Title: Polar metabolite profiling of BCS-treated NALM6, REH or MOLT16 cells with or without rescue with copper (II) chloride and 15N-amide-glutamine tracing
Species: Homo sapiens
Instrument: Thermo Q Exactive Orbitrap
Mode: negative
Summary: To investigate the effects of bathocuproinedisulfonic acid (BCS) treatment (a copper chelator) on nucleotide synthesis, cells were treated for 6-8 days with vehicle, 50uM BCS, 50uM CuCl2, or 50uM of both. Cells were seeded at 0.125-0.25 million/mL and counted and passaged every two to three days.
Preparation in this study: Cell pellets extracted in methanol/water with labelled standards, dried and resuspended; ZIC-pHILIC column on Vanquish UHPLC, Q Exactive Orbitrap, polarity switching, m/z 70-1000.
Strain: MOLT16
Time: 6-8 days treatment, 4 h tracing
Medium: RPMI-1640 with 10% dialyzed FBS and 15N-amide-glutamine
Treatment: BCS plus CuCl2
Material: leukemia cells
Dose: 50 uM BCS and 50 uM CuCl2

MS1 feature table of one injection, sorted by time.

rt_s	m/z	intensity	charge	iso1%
227	92.014	8.1e5	-	-
227	395.015	7.4e5	-	-
227	277.990	6.8e5	-	-
227	268.047	6.7e5	-	-
227	396.997	6.4e5	-	-
227	165.998	5.6e5	-	-
227	275.988	5.2e5	-	-
227	380.986	4.7e5	-	-
227	139.031	4.6e5	-	-
227	366.989	3.5e5	-	-
227	140.992	3.3e5	-	-
227	245.972	3.3e5	-	-
229	367.007	1.0e6	-	-
229	194.012	8.7e5	-	-
229	351.012	8.0e5	-	-
229	187.961	5.7e5	-	-
229	257.938	4.6e5	-	-
230	127.973	1.3e6	-	-
230	185.962	1.0e6	-	-
230	259.964	4.2e5	-	-
232	291.950	6.4e5	-	-
232	114.970	2.1e6	-	-
232	416.948	8.3e5	-	-
232	138.944	7.2e5	-	-
232	87.997	5.8e5	-	-
233	394.755	2.0e6	-	-
233	139.965	7.8e5	-	-
234	321.985	1.4e6	-	-
235	123.017	1.8e6	-	-
235	155.964	9.0e5	-	-
235	168.014	8.1e5	-	-
235	233.978	7.3e5	-	-
235	109.989	7.1e5	-	-
236	153.068	1.5e6	-	-
236	109.985	1.1e6	-	-
236	231.955	8.3e5	-	-
236	380.011	5.2e5	-	-
238	394.763	1.6e6	-	-
239	230.947	1.7e6	-	-
239	154.997	1.6e6	-	-
239	215.988	1.4e6	-	-
239	229.955	8.9e5	-	-
239	307.130	8.6e5	-	-
241	257.939	1.5e6	-	-
241	176.985	1.3e6	-	-
241	261.990	1.2e6	-	-
241	302.967	1.1e6	-	-
241	258.020	8.5e5	-	-
241	176.019	8.4e5	-	-
241	410.961	7.2e5	-	-
241	273.986	6.1e5	-	-
242	306.968	1.8e6	-	-
242	206.991	1.8e6	-	-
242	212.966	1.3e6	-	-
242	140.052	1.1e6	-	-
242	157.013	7.9e5	-	-
242	260.091	6.5e5	-	-
243	246.970	1.2e6	-	-
243	310.978	1.2e6	-	-
243	261.959	1.1e6	-	-
243	151.995	9.6e5	-	-
243	460.906	8.4e5	-	-
245	197.978	2.4e6	-	-
245	307.004	1.3e6	-	-
245	259.094	9.6e5	-	-
245	199.992	9.2e5	-	-
245	198.987	8.4e5	-	-
245	263.972	7.6e5	-	-
246	154.997	2.1e6	-	-
246	257.936	1.2e6	-	-
246	307.131	9.0e5	-	-
246	260.002	8.2e5	-	-
248	307.005	2.3e6	-	-
248	395.008	2.0e6	-	-
248	87.997	1.1e6	-	-
248	306.844	1.1e6	-	-
248	80.965	1.1e6	-	-
248	257.944	1.1e6	-	-
248	245.972	1.0e6	-	-
248	258.016	9.7e5	-	-
248	259.868	9.0e5	-	-
248	76.748	8.8e5	-	-
248	92.015	8.0e5	-	-
249	395.942	1.3e6	-	-
249	395.015	1.0e6	-	-
249	618.956	9.6e5	-	-
249	123.058	2.0e6	-	-
249	138.944	1.4e6	-	-
249	141.987	1.4e6	-	-
249	339.962	7.2e5	-	-
250	396.175	3.9e5	-	-
251	176.985	1.6e6	-	-
251	286.972	1.6e6	-	-
251	150.003	1.3e6	-	-
251	824.908	1.2e6	-	-
251	233.988	9.4e5	-	-
252	259.971	2.4e6	-	-
252	416.948	1.2e6	-	-
252	231.996	1.1e6	-	-
252	258.020	1.1e6	-	-
252	227.001	1.0e6	-	-
252	302.015	9.2e5	-	-
254	87.997	2.3e6	-	-
254	175.983	2.1e6	-	-
255	259.964	1.2e6	-	-
255	259.966	1.4e6	-	-
255	230.996	1.1e6	-	-
255	78.906	1.1e6	-	-
256	302.967	8.0e5	-	-
256	625.950	2.4e6	-	-
256	274.001	2.2e6	-	-
256	182.011	2.2e6	-	-
256	198.015	1.9e6	-	-
256	277.984	7.8e5	-	-
256	236.969	7.8e5	-	-
258	258.025	1.8e6	-	-
258	395.016	1.2e6	-	-
258	114.970	2.1e6	-	-
258	258.016	1.7e6	-	-
258	110.995	1.6e6	-	-
258	307.130	1.3e6	-	-
258	260.096	1.3e6	-	-
259	139.025	2.2e6	-	-
259	205.983	1.4e6	-	-
259	229.896	9.8e5	-	-
261	189.980	2.1e6	-	-
261	257.944	1.3e6	-	-
261	307.126	1.2e6	-	-
261	153.948	1.1e6	-	-
261	618.956	9.1e5	-	-
262	176.985	2.3e6	-	-
262	302.015	1.7e6	-	-
262	198.987	1.5e6	-	-
264	258.021	1.9e6	-	-
264	147.016	1.6e6	-	-
264	275.014	1.0e6	-	-
265	261.221	8.4e5	-	-
265	261.991	1.9e6	-	-
265	380.986	1.7e6	-	-
265	247.978	1.6e6	-	-
265	258.875	1.2e6	-	-
267	200.014	2.4e6	-	-
267	259.031	1.7e6	-	-
267	202.015	1.3e6	-	-
267	88.107	1.3e6	-	-
267	307.127	1.3e6	-	-
268	379.007	2.0e6	-	-
268	227.012	1.4e6	-	-
268	259.871	1.3e6	-	-
268	492.933	1.3e6	-	-
268	258.872	1.2e6	-	-
268	200.985	1.2e6	-	-
269	258.187	6.6e5	-	-
270	257.935	1.8e6	-	-
270	395.046	9.2e5	-	-
270	236.969	8.5e5	-	-
271	258.030	2.1e6	-	-
271	229.999	2.0e6	-	-
272	178.988	2.1e6	-	-
272	201.998	1.6e6	-	-
272	257.943	1.4e6	-	-
272	259.964	1.3e6	-	-
274	147.016	1.9e6	-	-
274	108.005	1.7e6	-	-
274	258.875	1.6e6	-	-
275	138.945	1.9e6	-	-
275	310.978	1.1e6	-	-
277	176.985	2.4e6	-	-
277	215.989	2.3e6	-	-
277	258.020	1.3e6	-	-
277	274.001	1.1e6	-	-
278	141.987	1.9e6	-	-
278	219.983	1.6e6	-	-
278	245.972	7.9e5	-	-
279	394.916	1.4e6	-	-
280	307.131	1.6e6	-	-
280	260.090	1.2e6	-	-
280	263.972	1.2e6	-	-
281	259.097	1.6e6	-	-
283	138.944	2.1e6	-	-
283	198.987	1.6e6	-	-
284	394.924	1.9e6	-	-
284	259.964	1.6e6	-	-
284	258.013	1.3e6	-	-
284	259.966	1.6e6	-	-
284	242.005	1.1e6	-	-
287	233.978	2.3e6	-	-
287	173.027	1.8e6	-	-
288	258.024	2.3e6	-	-
288	302.015	1.1e6	-	-
290	257.944	2.4e6	-	-
290	198.016	2.4e6	-	-
290	307.131	2.2e6	-	-
290	395.015	1.6e6	-	-
291	259.967	1.8e6	-	-
291	244.008	1.4e6	-	-
293	78.906	1.3e6	-	-
293	275.013	1.2e6	-	-
294	108.005	2.3e6	-	-
294	230.996	1.8e6	-	-
294	230.004	1.4e6	-	-
296	258.016	2.3e6	-	-
296	257.939	1.8e6	-	-
296	126.988	1.4e6	-	-
296	262.978	1.3e6	-	-
297	176.019	2.3e6	-	-
298	259.998	1.1e6	-	-
298	258.187	6.9e5	-	-
298	321.985	2.4e6	-	-
300	380.986	2.0e6	-	-
300	258.875	1.9e6	-	-
301	246.986	2.3e6	-	-
301	173.008	2.4e6	-	-
301	155.978	2.3e6	-	-
301	140.052	2.3e6	-	-
301	394.886	1.5e6	-	-
303	218.991	2.4e6	-	-
304	202.015	2.1e6	-	-
304	230.996	1.5e6	-	-
305	261.221	1.3e6	-	-
306	307.131	1.9e6	-	-
307	395.023	1.6e6	-	-
307	380.986	2.3e6	-	-
307	286.972	2.2e6	-	-
307	275.013	1.5e6	-	-
307	230.004	1.3e6	-	-
309	258.025	1.6e6	-	-
310	236.969	1.5e6	-	-
311	243.991	1.4e6	-	-
311	259.998	1.2e6	-	-
312	258.016	2.1e6	-	-
312	259.867	1.6e6	-	-
312	310.978	1.4e6	-	-
314	229.975	2.4e6	-	-
314	257.948	1.9e6	-	-
314	259.964	1.7e6	-	-
314	230.996	1.4e6	-	-
314	76.748	1.2e6	-	-
316	147.031	2.4e6	-	-
316	228.973	1.6e6	-	-
317	200.984	2.4e6	-	-
317	395.015	1.6e6	-	-
319	263.972	1.7e6	-	-
319	178.988	1.4e6	-	-
319	78.906	1.4e6	-	-
320	306.971	1.8e6	-	-
320	394.916	2.0e6	-	-
321	380.986	1.8e6	-	-
321	258.186	6.9e5	-	-
322	259.966	2.0e6	-	-
322	233.987	1.4e6	-	-
323	229.999	2.1e6	-	-
323	259.874	1.6e6	-	-
325	202.015	2.3e6	-	-
325	154.049	1.7e6	-	-
326	274.001	1.4e6	-	-
327	263.972	9.9e5	-	-
327	395.016	2.2e6	-	-
327	257.936	2.0e6	-	-
329	306.843	2.1e6	-	-
329	258.024	2.1e6	-	-
330	395.758	1.1e6	-	-
332	138.970	2.4e6	-	-
332	247.978	1.9e6	-	-
332	243.991	1.9e6	-	-
333	88.107	2.4e6	-	-
333	307.127	2.3e6	-	-
333	141.987	2.2e6	-	-
333	201.997	2.1e6	-	-
333	230.996	2.0e6	-	-
333	167.989	1.7e6	-	-
334	307.131	1.5e6	-	-
334	395.038	9.3e5	-	-
335	236.969	1.1e6	-	-
336	309.994	1.8e6	-	-
338	258.874	2.2e6	-	-
338	286.972	2.0e6	-	-
338	260.096	1.5e6	-	-
338	258.021	1.3e6	-	-
339	258.186	7.8e5	-	-
339	243.991	1.5e6	-	-
339	260.003	1.5e6	-	-
340	259.873	1.2e6	-	-
341	259.868	1.7e6	-	-
341	259.967	1.5e6	-	-
342	307.001	1.7e6	-	-
342	126.970	1.4e6	-	-
343	257.956	2.2e6	-	-
343	138.944	2.1e6	-	-
343	258.012	1.5e6	-	-
345	229.975	2.1e6	-	-
345	244.008	1.2e6	-	-
346	184.024	1.6e6	-	-
346	382.966	1.6e6	-	-
346	154.998	1.4e6	-	-
346	217.983	1.3e6	-	-
346	291.975	1.2e6	-	-
348	625.950	2.1e6	-	-
348	152.986	2.1e6	-	-
348	152.986	1.9e6	-	-
348	140.992	1.9e6	-	-
348	126.988	1.9e6	-	-
348	258.025	1.8e6	-	-
348	245.972	1.7e6	-	-
348	255.234	1.7e6	-	-
348	258.016	1.6e6	-	-
348	413.085	1.4e6	-	-
348	247.978	1.3e6	-	-
348	395.047	9.9e5	-	-
348	259.966	9.4e5	-	-
349	80.965	2.0e6	-	-
349	259.972	2.0e6	-	-
349	153.990	1.6e6	-	-
349	188.985	1.4e6	-	-
349	257.935	1.3e6	-	-
349	306.843	7.4e5	-	-
349	394.880	6.0e5	-	-
351	123.017	1.8e6	-	-
351	155.978	1.4e6	-	-
351	258.008	1.2e6	-	-
351	395.053	6.5e5	-	-
352	137.106	2.3e6	-	-
352	258.029	1.3e6	-	-
352	165.998	1.1e6	-	-
352	126.970	1.0e6	-	-
352	233.987	4.9e5	-	-
353	274.001	1.7e6	-	-
354	307.001	1.1e6	-	-
354	243.991	1.0e6	-	-
354	310.978	9.1e5	-	-
355	394.916	1.0e6	-	-
355	379.979	1.0e6	-	-
355	305.979	7.6e5	-	-
355	259.872	4.8e5	-	-
356	395.023	1.0e6	-	-
356	302.015	3.5e5	-	-
356	321.985	2.3e6	-	-
356	395.016	2.1e6	-	-
356	154.997	1.2e6	-	-
356	795.936	1.1e6	-	-
356	198.987	9.5e5	-	-
356	593.983	8.9e5	-	-
356	338.958	8.8e5	-	-
356	82.996	8.2e5	-	-
356	292.965	8.1e5	-	-
356	258.020	8.0e5	-	-
356	306.842	7.1e5	-	-
356	309.994	6.7e5	-	-
356	76.748	6.6e5	-	-
358	87.997	2.2e6	-	-
358	182.996	1.2e6	-	-
358	759.970	1.2e6	-	-
358	233.978	8.6e5	-	-
358	244.008	5.2e5	-	-
358	294.994	5.1e5	-	-
359	122.026	7.2e5	-	-
359	78.906	6.7e5	-	-
359	261.990	5.9e5	-	-
359	258.024	5.4e5	-	-
361	395.008	1.7e6	-	-
361	197.978	1.8e6	-	-
361	812.921	1.5e6	-	-
361	183.989	9.7e5	-	-
361	283.265	6.8e5	-	-
361	273.006	6.8e5	-	-
361	138.944	6.7e5	-	-
361	257.952	6.0e5	-	-
361	229.999	5.9e5	-	-
362	242.177	3.5e5	-	-
362	207.983	8.7e5	-	-
362	176.985	8.0e5	-	-
362	101.025	6.5e5	-	-
362	189.980	5.8e5	-	-
364	89.025	2.0e6	-	-
364	277.991	1.5e6	-	-
364	353.975	9.1e5	-	-
364	381.990	6.7e5	-	-
364	153.948	5.9e5	-	-
365	394.916	5.5e5	-	-
365	94.996	1.4e6	-	-
365	139.007	7.6e5	-	-
365	261.990	6.8e5	-	-
365	168.047	6.7e5	-	-
365	246.006	5.8e5	-	-
365	139.031	5.7e5	-	-
366	270.043	7.2e5	-	-
367	106.997	2.3e6	-	-
367	106.042	1.4e6	-	-
367	167.989	7.8e5	-	-
367	395.758	5.9e5	-	-
368	230.010	7.8e5	-	-
368	286.972	4.5e5	-	-
368	258.016	3.9e5	-	-
368	91.030	3.9e5	-	-
369	594.979	2.3e6	-	-
369	307.004	1.1e6	-	-
369	593.983	5.5e5	-	-
370	257.875	2.1e6	-	-
370	321.985	1.3e6	-	-
370	212.019	9.2e5	-	-
